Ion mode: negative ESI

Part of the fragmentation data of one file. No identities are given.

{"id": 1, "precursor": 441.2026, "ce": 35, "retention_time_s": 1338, "masses": [189.1121, 282.1548, 297.1796, 298.1830, 304.9448, 315.1918, 331.2246, 332.2279, 373.0280, 383.1912], "heights": [16, 34, 100, 16, 14, 19, 69, 10, 18, 31]}

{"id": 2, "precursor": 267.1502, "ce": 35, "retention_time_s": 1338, "masses": [223.1705, 224.0478], "heights": [100, 3]}

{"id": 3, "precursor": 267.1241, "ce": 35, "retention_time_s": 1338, "masses": [223.1147], "heights": [100]}

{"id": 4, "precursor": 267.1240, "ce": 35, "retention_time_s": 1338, "masses": [223.1063], "heights": [100]}

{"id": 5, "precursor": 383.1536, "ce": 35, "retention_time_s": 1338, "masses": [231.0121, 301.0714, 302.0745, 303.0765, 322.0509, 339.1034, 340.0609, 365.1971, 365.2333, 368.1295], "heights": [24, 100, 24, 51, 10, 18, 10, 8, 9, 16]}

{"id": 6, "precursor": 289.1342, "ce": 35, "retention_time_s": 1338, "masses": [245.1198], "heights": [100]}

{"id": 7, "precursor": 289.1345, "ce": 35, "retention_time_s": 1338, "masses": [245.0865], "heights": [100]}

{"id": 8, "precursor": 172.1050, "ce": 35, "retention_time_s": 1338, "masses": [111.0652, 156.0640, 157.0270], "heights": [2, 100, 65]}

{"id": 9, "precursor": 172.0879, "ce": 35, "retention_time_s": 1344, "masses": [131.0276, 155.9677, 157.0096], "heights": [5, 100, 79]}

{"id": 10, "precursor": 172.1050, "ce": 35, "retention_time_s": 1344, "masses": [155.9656, 156.9772], "heights": [100, 59]}

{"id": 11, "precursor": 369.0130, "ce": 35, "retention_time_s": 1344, "masses": [169.0070, 219.0085, 232.9384, 242.9678, 288.0881, 288.1891, 289.1373, 300.9319, 311.1994, 325.2708], "heights": [100, 79, 9, 4, 4, 15, 10, 12, 10, 6]}

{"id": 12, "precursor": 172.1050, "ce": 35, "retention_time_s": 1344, "masses": [155.9724, 156.9601], "heights": [100, 73]}

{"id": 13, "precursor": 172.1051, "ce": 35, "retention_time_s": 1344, "masses": [155.9975, 157.0510], "heights": [100, 61]}

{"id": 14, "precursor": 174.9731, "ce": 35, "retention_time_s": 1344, "masses": [130.9280, 147.0036], "heights": [100, 10]}

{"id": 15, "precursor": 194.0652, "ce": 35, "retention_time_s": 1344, "masses": [150.0496, 151.0412], "heights": [100, 9]}

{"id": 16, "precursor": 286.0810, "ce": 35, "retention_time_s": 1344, "masses": [112.9849, 127.8692, 151.0031, 204.0296, 207.0656, 239.9026, 241.1454, 241.2167, 267.1962, 269.2118], "heights": [100, 5, 14, 9, 7, 26, 16, 5, 7, 9]}

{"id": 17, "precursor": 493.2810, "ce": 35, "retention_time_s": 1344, "masses": [317.2117, 395.1893, 413.2001, 433.2590, 456.1317, 457.1341, 458.1286, 475.2697, 475.3049, 476.2732], "heights": [11, 15, 10, 20, 6, 6, 13, 100, 8, 17]}

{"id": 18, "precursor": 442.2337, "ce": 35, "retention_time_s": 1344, "masses": [264.0452, 265.0168, 265.0732, 424.1455, 425.1048], "heights": [87, 3, 2, 100, 22]}

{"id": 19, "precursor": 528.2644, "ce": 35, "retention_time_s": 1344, "masses": [448.2588, 449.2327], "heights": [100, 19]}

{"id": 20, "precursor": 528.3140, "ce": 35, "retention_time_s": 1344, "masses": [448.2868, 449.2214], "heights": [100, 26]}

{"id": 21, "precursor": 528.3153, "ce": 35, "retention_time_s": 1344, "masses": [448.2561, 449.2303, 485.1994], "heights": [100, 26, 3]}

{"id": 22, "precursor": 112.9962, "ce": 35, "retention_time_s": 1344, "masses": [69.0020, 85.0374], "heights": [100, 5]}

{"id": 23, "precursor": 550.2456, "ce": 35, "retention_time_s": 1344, "masses": [221.8418, 374.2001, 375.2902, 414.8897, 430.2949, 453.2310, 481.2801, 489.3210, 493.2801, 533.3103], "heights": [71, 100, 45, 24, 46, 41, 32, 59, 22, 29]}

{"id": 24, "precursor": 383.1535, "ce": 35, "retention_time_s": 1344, "masses": [162.0225, 216.9810, 220.0645, 301.1440, 302.1476, 303.0873, 303.1501, 304.1185, 315.1592, 365.2338], "heights": [15, 15, 25, 100, 95, 54, 48, 20, 18, 17]}

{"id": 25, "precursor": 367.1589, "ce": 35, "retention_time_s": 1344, "masses": [200.9543, 231.9313, 286.1446, 287.0560, 287.0924, 287.1479, 288.1238, 288.1610, 299.9192, 323.2226], "heights": [8, 7, 100, 17, 21, 85, 95, 14, 17, 9]}

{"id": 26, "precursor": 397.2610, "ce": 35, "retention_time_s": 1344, "masses": [157.0298, 175.0421, 187.0254, 279.2237, 317.1338, 328.9352, 351.1460, 379.2487, 380.2522, 397.2639], "heights": [10, 7, 12, 10, 11, 7, 15, 100, 16, 10]}

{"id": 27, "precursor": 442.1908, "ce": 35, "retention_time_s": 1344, "masses": [262.1115, 264.0907, 265.0940, 424.1795, 425.1825], "heights": [3, 100, 5, 97, 10]}

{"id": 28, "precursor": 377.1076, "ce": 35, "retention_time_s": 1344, "masses": [297.1427, 298.1465, 333.2401], "heights": [100, 15, 5]}

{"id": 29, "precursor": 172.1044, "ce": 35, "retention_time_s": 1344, "masses": [111.0920, 127.0884, 131.0738, 156.0714, 157.0798], "heights": [4, 3, 5, 100, 17]}

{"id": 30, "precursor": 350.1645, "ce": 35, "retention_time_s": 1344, "masses": [106.9802, 124.0067, 181.1592, 237.1467, 271.0609, 284.1862, 286.2020, 332.1532, 333.1553, 350.1637], "heights": [8, 100, 9, 11, 7, 4, 6, 61, 8, 26]}

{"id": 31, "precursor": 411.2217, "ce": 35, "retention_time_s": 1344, "masses": [163.0537, 164.0568, 215.0203, 243.0178, 244.0251, 245.0282, 314.2038, 331.1481, 331.2036, 332.2160], "heights": [33, 13, 22, 100, 75, 17, 12, 17, 16, 71]}

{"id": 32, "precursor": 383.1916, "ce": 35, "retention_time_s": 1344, "masses": [231.0360, 301.1018, 302.1053, 302.9794, 303.1052, 303.1533, 315.1915, 325.2166, 337.1754, 339.2327], "heights": [26, 100, 17, 20, 36, 19, 36, 23, 36, 24]}

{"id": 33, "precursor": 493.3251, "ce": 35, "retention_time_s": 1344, "masses": [317.2389, 395.2237, 413.2364, 425.2002, 433.2966, 456.1714, 457.1743, 458.1687, 475.3111, 476.3148], "heights": [18, 14, 10, 9, 20, 14, 12, 30, 100, 20]}

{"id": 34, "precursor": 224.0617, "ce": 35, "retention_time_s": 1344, "masses": [96.9598, 98.9556, 179.1438], "heights": [100, 2, 7]}

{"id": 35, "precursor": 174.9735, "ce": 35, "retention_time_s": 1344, "masses": [130.9028], "heights": [100]}

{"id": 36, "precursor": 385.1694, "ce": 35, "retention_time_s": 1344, "masses": [222.0437, 306.1338, 307.0434, 307.1443, 317.9678, 318.8741, 342.1724, 355.1580, 356.1613, 357.1544], "heights": [7, 10, 15, 12, 11, 11, 10, 100, 60, 12]}

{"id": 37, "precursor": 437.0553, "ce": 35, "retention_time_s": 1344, "masses": [203.9731, 299.0228, 357.0977, 358.1011, 368.1613, 368.8882, 369.1749], "heights": [2, 9, 100, 15, 3, 3, 7]}

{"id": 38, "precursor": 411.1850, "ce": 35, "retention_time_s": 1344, "masses": [163.0393, 215.0013, 242.9962, 244.0037, 245.0071, 314.1758, 330.1699, 331.1735, 332.1861, 386.2121], "heights": [29, 19, 100, 67, 17, 11, 14, 11, 42, 17]}

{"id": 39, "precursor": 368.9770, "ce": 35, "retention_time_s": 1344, "masses": [118.9922, 168.9890, 169.9924, 218.9858, 286.1443, 288.1237, 300.9017], "heights": [5, 100, 3, 71, 2, 8, 2]}

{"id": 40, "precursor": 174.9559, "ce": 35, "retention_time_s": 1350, "masses": [146.9603], "heights": [100]}

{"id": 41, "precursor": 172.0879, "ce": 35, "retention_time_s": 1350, "masses": [156.0183, 156.9635], "heights": [100, 77]}

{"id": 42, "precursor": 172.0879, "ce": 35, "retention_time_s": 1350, "masses": [156.0404, 157.0351, 157.9843], "heights": [100, 69, 4]}

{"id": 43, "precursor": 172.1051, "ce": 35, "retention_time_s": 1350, "masses": [128.9439, 155.9743, 157.0424], "heights": [3, 100, 64]}

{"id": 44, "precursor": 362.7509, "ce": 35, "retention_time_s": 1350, "masses": [124.0206, 255.2586, 282.1055, 283.1386, 294.9149, 316.9016, 344.1877, 344.8985, 345.8997, 362.7496], "heights": [19, 100, 7, 11, 16, 12, 10, 62, 11, 23]}

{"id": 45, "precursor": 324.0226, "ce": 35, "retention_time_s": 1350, "masses": [103.9122, 104.9124, 119.9071, 183.0116, 214.9650, 245.0815, 280.0321, 281.1058, 288.0453, 289.0474], "heights": [100, 8, 9, 14, 7, 11, 6, 19, 40, 7]}

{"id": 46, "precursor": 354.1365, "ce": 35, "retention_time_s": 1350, "masses": [274.1196, 275.0681], "heights": [100, 18]}

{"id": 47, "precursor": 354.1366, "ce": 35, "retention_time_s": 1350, "masses": [274.1141, 275.1089], "heights": [100, 19]}

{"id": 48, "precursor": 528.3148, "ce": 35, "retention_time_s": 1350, "masses": [448.2326, 449.2093], "heights": [100, 26]}

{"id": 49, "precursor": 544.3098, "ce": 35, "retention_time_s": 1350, "masses": [464.3447, 465.2939, 465.3483, 498.3540], "heights": [100, 4, 24, 5]}

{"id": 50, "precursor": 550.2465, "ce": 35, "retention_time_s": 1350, "masses": [221.8422, 374.0678, 374.2003, 414.8896, 430.2964, 453.2317, 470.1421, 481.8114, 482.8166, 482.8764], "heights": [100, 37, 36, 73, 42, 31, 31, 16, 57, 75]}

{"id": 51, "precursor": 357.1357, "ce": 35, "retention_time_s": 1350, "masses": [163.0924, 231.1615, 233.1773, 234.1808, 243.0567, 244.0603, 277.1713, 278.1745], "heights": [6, 7, 15, 2, 100, 8, 18, 2]}

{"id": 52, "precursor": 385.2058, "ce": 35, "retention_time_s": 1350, "masses": [248.9844, 261.1748, 305.0356, 316.9775, 329.1739, 341.0930, 342.2052, 355.1923, 356.8960, 367.2465], "heights": [71, 24, 100, 23, 19, 21, 17, 30, 17, 22]}

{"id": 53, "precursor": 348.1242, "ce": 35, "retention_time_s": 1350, "masses": [106.9911, 124.0192, 151.0090, 180.0144, 181.0225, 269.0715, 303.2251, 304.1874, 330.1687, 348.1236], "heights": [23, 100, 14, 73, 8, 12, 5, 5, 8, 60]}

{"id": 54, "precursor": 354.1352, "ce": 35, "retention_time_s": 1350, "masses": [152.1226, 274.1708, 275.1742], "heights": [2, 100, 17]}

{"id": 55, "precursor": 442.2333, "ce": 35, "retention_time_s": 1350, "masses": [262.1382, 264.1176, 265.1214, 273.1316, 424.2207, 425.2244], "heights": [3, 100, 5, 2, 98, 10]}

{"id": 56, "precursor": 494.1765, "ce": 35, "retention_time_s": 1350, "masses": [288.0454, 289.0472, 307.0858, 427.1787], "heights": [100, 16, 6, 3]}

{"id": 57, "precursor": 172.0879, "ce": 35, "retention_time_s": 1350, "masses": [155.9954, 157.0551], "heights": [78, 100]}

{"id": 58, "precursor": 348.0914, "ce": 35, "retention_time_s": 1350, "masses": [106.9803, 124.0068, 150.9939, 179.9967, 269.0452, 303.1962, 304.1585, 305.1761, 330.1380, 348.0909], "heights": [19, 80, 9, 58, 100, 11, 6, 9, 12, 32]}

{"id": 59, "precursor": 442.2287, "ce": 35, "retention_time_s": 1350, "masses": [262.1334, 264.1127, 273.1268, 385.2023, 424.2160, 442.2289], "heights": [3, 95, 2, 2, 100, 4]}

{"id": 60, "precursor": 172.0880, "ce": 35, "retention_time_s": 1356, "masses": [131.1308, 156.0131, 157.0599], "heights": [3, 100, 82]}
